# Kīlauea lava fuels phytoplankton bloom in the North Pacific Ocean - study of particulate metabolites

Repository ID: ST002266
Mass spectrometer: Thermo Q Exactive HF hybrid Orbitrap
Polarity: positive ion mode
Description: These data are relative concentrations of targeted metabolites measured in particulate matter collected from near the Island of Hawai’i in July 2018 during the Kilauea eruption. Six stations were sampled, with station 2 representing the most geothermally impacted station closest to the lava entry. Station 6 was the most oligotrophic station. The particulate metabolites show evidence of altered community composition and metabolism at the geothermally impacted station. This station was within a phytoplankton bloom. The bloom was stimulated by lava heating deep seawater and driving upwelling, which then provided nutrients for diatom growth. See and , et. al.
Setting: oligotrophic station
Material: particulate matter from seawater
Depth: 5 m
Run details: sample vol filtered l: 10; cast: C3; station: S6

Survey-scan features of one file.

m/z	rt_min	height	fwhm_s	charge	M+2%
160.0228	2.94	1.2e5	22	-	-
222.6034	2.94	6.5e4	11	-	-
329.0397	2.94	4.4e4	28	-	-
135.1016	2.94	4.2e4	54	-	-
208.1332	2.94	3.2e4	10	-	-
214.8999	2.95	6.2e4	2	-	-
180.5731	2.95	3.8e4	6	-	-
173.9596	2.95	3.7e4	38	-	-
105.0036	2.95	3.5e4	2	-	-
101.5280	2.95	3.3e4	10	-	-
181.0716	2.96	8.1e4	11	-	-
171.1012	2.96	3.5e4	11	-	-
331.0727	2.96	3.2e4	8	-	-
141.9834	2.96	7.8e4	1	-	-
111.5221	2.96	5.7e4	4	-	-
165.0458	2.97	5.0e4	11	-	-
163.1328	2.98	1.9e5	6	-	-
148.0185	2.98	3.5e5	257	-	-
185.1148	2.98	1.7e5	5	-	-
141.9833	2.98	7.6e4	2	-	-
176.0134	2.99	2.2e5	298	-	-
229.0406	2.99	5.0e4	4	-	-
208.1907	2.99	4.1e4	5	-	-
161.0961	2.99	3.6e4	51	-	-
190.9792	2.99	3.1e4	12	-	-
190.0321	2.99	4.1e5	4	1	-
207.0586	2.99	1.6e5	4	-	-
252.1165	2.99	9.3e4	4	-	-
222.6041	2.99	5.8e4	9	-	-
325.1757	3.01	2.0e5	4	1	-
214.8999	3.01	5.3e4	3	-	-
301.8883	3.01	3.4e4	16	-	-
233.8716	3.01	3.3e4	16	-	-
171.1011	3.02	3.5e4	5	-	-
124.0413	3.02	3.4e5	5	-	-
183.9885	3.02	7.2e4	59	-	-
199.9965	3.02	4.8e4	41	-	-
141.9835	3.03	7.8e4	3	-	-
222.6054	3.04	4.8e4	5	-	-
119.0857	3.04	4.2e4	52	-	-
151.0897	3.04	5.6e4	5	-	-
124.0413	3.05	3.2e5	7	-	-
170.0270	3.05	8.2e4	203	-	-
416.2126	3.05	4.1e4	5	-	-
185.5590	3.05	3.6e4	4	-	-
111.5220	3.06	5.1e4	6	-	-
103.0506	3.06	3.4e4	31	-	-
141.9834	3.06	8.7e4	4	-	-
195.0877	3.06	4.0e4	231	-	-
147.1013	3.06	3.4e4	3	-	-
109.0420	3.07	3.5e4	6	-	-
196.0907	3.08	4.6e5	4	1	-
213.2835	3.08	6.0e4	8	-	-
214.8999	3.08	5.7e4	8	-	-
197.0946	3.08	5.1e4	5	-	-
150.0852	3.08	4.6e5	4	1	-
218.0725	3.08	1.2e5	4	1	-
178.0800	3.08	3.8e4	4	-	-
213.9248	3.09	6.8e4	3	-	-
135.0441	3.09	4.4e4	21	-	-
214.2529	3.10	4.7e4	2	-	-
106.0655	3.11	3.2e4	21	-	-
181.1223	3.12	4.0e4	20	-	-
141.9835	3.12	7.1e4	3	-	-
198.0009	3.13	3.3e4	92	-	-
99.0141	3.14	8.0e4	18	-	-
171.1014	3.14	3.8e4	11	-	-
124.0413	3.15	3.0e5	6	-	-
150.0142	3.16	4.6e5	208	-	-
122.0194	3.16	4.4e5	83	-	-
101.5280	3.16	3.1e4	29	-	-
180.5744	3.16	3.6e4	5	-	-
141.9835	3.17	5.8e4	3	-	-
172.9962	3.17	4.4e4	7	-	-
94.5462	3.18	1.3e5	10	-	-
111.5221	3.18	4.6e4	8	-	-
439.1015	3.20	4.8e4	4	-	-
115.0950	3.23	3.2e4	105	-	-
141.9834	3.23	6.4e4	5	-	-
180.5744	3.24	4.3e4	6	-	-
111.5218	3.24	3.6e4	3	-	-
124.0413	3.25	3.2e5	19	-	-
94.5464	3.25	1.1e5	4	-	-
183.1015	3.26	3.5e4	57	-	-
213.9248	3.27	4.5e4	3	-	-
180.5743	3.27	3.6e4	5	-	-
141.9835	3.28	6.3e4	5	-	-
273.1267	3.28	4.1e4	136	-	-
111.5220	3.29	4.1e4	3	-	-
94.5462	3.32	1.3e5	7	-	-
172.9962	3.32	4.4e4	8	-	-
120.0238	3.33	8.4e5	1	-	-
99.0141	3.33	7.4e4	12	-	-
111.5217	3.33	4.7e4	2	-	-
94.5460	3.35	1.5e5	6	-	-
111.5219	3.36	4.4e4	3	-	-
120.0238	3.36	8.3e5	2	-	-
180.5746	3.36	3.5e4	3	-	-
180.5743	3.39	4.2e4	6	-	-
120.0238	3.40	8.1e5	3	-	-
